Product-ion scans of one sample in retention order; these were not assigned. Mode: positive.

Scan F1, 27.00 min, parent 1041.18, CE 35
++++ >60%: 1023.33.

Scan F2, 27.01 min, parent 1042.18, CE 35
++++ >60%: 1016.78. +++ 25-60%: 832.62. ++ 5-25%: 629.23, 833.34, 865.47, 919.46, 968.12, 1010.13. + <5%: 689.91, 982.52.

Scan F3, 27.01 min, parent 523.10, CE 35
++++ >60%: 347.07. +++ 25-60%: 345.10, 346.09.

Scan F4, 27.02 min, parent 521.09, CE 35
++++ >60%: 345.08.

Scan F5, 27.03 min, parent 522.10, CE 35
++++ >60%: 346.07. +++ 25-60%: 345.08.

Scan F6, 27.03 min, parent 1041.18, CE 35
++++ >60%: 345.25, 907.35. +++ 25-60%: 349.29, 631.30. ++ 5-25%: 796.23.

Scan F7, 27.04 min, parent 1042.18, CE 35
++++ >60%: 701.28, 835.07, 875.68, 965.12. +++ 25-60%: 575.13, 879.23.

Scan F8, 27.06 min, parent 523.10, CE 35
++++ >60%: 346.18, 347.14. +++ 25-60%: 345.15.

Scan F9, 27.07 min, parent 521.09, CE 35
++++ >60%: 345.11.

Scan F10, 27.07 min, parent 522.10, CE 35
++++ >60%: 346.06. +++ 25-60%: 345.07.

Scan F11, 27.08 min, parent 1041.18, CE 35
++++ >60%: 951.33. ++ 5-25%: 415.00.

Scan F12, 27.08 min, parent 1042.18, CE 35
++++ >60%: 895.62, 907.88. +++ 25-60%: 832.19, 989.20, 991.25. ++ 5-25%: 429.50, 655.72, 688.69, 806.38, 863.93, 892.55, 955.47, 996.51, 1005.44.

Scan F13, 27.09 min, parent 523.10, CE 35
++++ >60%: 345.06, 346.07, 347.05.

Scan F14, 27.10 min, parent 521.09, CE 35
++++ >60%: 345.07.

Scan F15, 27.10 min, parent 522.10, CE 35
++++ >60%: 345.13, 346.13.

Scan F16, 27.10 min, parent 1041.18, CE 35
++++ >60%: 984.57. +++ 25-60%: 689.13, 709.17, 1009.37. ++ 5-25%: 496.04, 507.67, 619.22, 751.05, 858.98.

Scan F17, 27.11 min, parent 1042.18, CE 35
++++ >60%: 988.60. +++ 25-60%: 986.49, 998.49. ++ 5-25%: 345.06, 673.54, 774.08, 862.27, 911.48, 943.77, 962.34, 974.71. + <5%: 757.31.

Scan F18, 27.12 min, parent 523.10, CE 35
++++ >60%: 347.07. +++ 25-60%: 345.10, 346.08.

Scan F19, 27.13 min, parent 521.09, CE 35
++++ >60%: 345.07.

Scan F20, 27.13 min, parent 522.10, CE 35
++++ >60%: 345.11, 346.10.

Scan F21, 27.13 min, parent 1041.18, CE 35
++++ >60%: 619.05. +++ 25-60%: 616.50, 672.99, 705.19, 903.40, 1023.23.

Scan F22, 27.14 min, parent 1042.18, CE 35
++++ >60%: 700.97, 798.46, 909.22. +++ 25-60%: 428.20, 620.18, 767.13, 988.20, 1011.16, 1017.55. ++ 5-25%: 684.70.

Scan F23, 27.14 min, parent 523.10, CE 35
++++ >60%: 347.09. +++ 25-60%: 345.13, 346.14.

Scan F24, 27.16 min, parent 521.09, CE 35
++++ >60%: 345.19.

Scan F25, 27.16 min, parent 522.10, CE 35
++++ >60%: 345.15, 346.10.

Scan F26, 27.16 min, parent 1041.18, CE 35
++++ >60%: 645.47. ++ 5-25%: 869.34.

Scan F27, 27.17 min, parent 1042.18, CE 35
++++ >60%: 1021.22. +++ 25-60%: 370.33, 535.96, 718.80, 725.75, 931.51, 1029.80. ++ 5-25%: 538.30, 628.44, 666.69, 706.53, 813.30, 866.34, 878.43, 904.51, 929.65, 967.49, 1019.89. + <5%: 784.30.

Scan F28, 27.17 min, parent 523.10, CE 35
++++ >60%: 347.12. +++ 25-60%: 345.09, 346.18.

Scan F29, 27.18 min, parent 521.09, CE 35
++++ >60%: 345.10.

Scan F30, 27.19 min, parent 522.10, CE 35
++++ >60%: 345.08, 346.08.

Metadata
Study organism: Spinacia oleracea
Acquired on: LTQ-FT (Thermo Fisher Scientific)
Sample: organism: Spinacia oleracea; tissue: leaf; cultivar: Nihon
Data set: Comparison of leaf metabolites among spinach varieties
